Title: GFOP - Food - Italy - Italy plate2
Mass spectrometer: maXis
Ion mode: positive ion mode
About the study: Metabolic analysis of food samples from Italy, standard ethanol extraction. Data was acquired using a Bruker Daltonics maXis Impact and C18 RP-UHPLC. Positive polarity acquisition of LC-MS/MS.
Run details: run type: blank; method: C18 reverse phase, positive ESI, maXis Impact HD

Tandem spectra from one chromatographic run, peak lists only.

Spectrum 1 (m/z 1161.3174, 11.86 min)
mz:
307.2674 309.2814 1158.3357 1161.3202
intensity:
0.035 0.079 0.030 1.000

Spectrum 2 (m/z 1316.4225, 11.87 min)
mz:
265.2556 309.2805 310.2844 1312.4139 1312.9073 1313.4270 1313.9476 1314.4219 1314.9147 1316.4227
intensity:
0.021 0.313 0.076 0.022 0.022 0.020 0.024 0.030 0.022 1.000

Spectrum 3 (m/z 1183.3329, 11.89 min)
mz:
307.2645 309.2800 310.2824 1180.8602 1181.3331 1183.3340
intensity:
0.052 0.137 0.033 0.039 0.033 1.000

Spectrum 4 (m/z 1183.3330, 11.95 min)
mz:
309.2742 310.2891 1183.3336
intensity:
0.080 0.026 1.000

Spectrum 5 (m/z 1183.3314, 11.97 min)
mz:
307.2615 309.2812 310.2863 1138.8188 1183.3344
intensity:
0.027 0.137 0.060 0.035 1.000

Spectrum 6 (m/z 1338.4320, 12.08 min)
mz:
265.2572 309.2808 310.2859 1268.9108 1335.4475 1335.9528 1336.4707 1338.4325
intensity:
0.025 0.280 0.083 0.024 0.029 0.027 0.034 1.000

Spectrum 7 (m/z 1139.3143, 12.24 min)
mz:
307.2712 309.2791 1135.3136 1135.8167 1136.3185 1137.7916 1139.3094
intensity:
0.023 0.112 0.026 0.040 0.060 0.022 1.000

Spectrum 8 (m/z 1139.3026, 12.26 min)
mz:
265.2525 309.2802 1135.3185 1135.8087 1136.3196 1137.3341 1139.3090
intensity:
0.018 0.080 0.020 0.036 0.021 0.021 1.000

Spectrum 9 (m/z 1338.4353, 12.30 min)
mz:
309.2794 310.2819 311.2864 1303.9116 1336.4607 1338.4340
intensity:
0.261 0.055 0.031 0.027 0.030 1.000

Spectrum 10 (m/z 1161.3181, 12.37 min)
mz:
309.2758 1158.3414 1161.3224
intensity:
0.069 0.018 1.000

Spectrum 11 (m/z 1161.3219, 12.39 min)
mz:
309.2809 310.2794 1158.2936 1161.3187
intensity:
0.094 0.036 0.026 1.000

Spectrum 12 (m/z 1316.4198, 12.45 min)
mz:
309.2805 310.2807 1312.9337 1313.4230 1313.9396 1314.4448 1316.4196
intensity:
0.150 0.035 0.011 0.023 0.016 0.023 1.000

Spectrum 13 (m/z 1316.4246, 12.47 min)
mz:
309.2801 310.2822 1312.9011 1313.4247 1313.9437 1314.4097 1316.4200
intensity:
0.162 0.040 0.016 0.012 0.013 0.032 1.000

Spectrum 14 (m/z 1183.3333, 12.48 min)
mz:
309.2808 1180.3829 1180.8433 1181.3430 1183.3368
intensity:
0.071 0.024 0.025 0.034 1.000

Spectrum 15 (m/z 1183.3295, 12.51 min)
mz:
309.2784 1183.3333
intensity:
0.070 1.000

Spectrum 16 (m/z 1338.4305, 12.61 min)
mz:
309.2780 310.2832 1183.3448 1335.9489 1338.4310
intensity:
0.247 0.060 0.023 0.025 1.000

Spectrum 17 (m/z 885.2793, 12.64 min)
mz:
883.7242 885.2772
intensity:
0.061 1.000

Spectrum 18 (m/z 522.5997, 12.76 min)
mz:
173.9886 184.0733 522.5983
intensity:
0.122 0.056 1.000

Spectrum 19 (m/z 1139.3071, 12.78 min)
mz:
309.2784 1135.2994 1135.7847 1136.3075 1136.8092 1137.3146 1137.7653 1139.3071
intensity:
0.045 0.018 0.022 0.031 0.016 0.018 0.018 1.000

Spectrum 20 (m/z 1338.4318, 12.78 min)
mz:
309.2774 310.2845 1335.9570 1338.4303
intensity:
0.202 0.049 0.023 1.000

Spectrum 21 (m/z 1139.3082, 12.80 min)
mz:
307.2626 309.2781 1135.8032 1136.3274 1136.8201 1139.3047
intensity:
0.016 0.067 0.038 0.018 0.023 1.000

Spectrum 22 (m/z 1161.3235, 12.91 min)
mz:
307.2657 309.2805 1161.3185
intensity:
0.021 0.049 1.000

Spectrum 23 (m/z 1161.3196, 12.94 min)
mz:
307.2656 309.2796 1158.8334 1161.3191
intensity:
0.032 0.088 0.020 1.000

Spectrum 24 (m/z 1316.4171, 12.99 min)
mz:
309.2798 310.2845 354.3158 1313.4236 1313.9167 1314.4446 1314.9126 1316.4193
intensity:
0.176 0.049 0.010 0.017 0.020 0.016 0.017 1.000
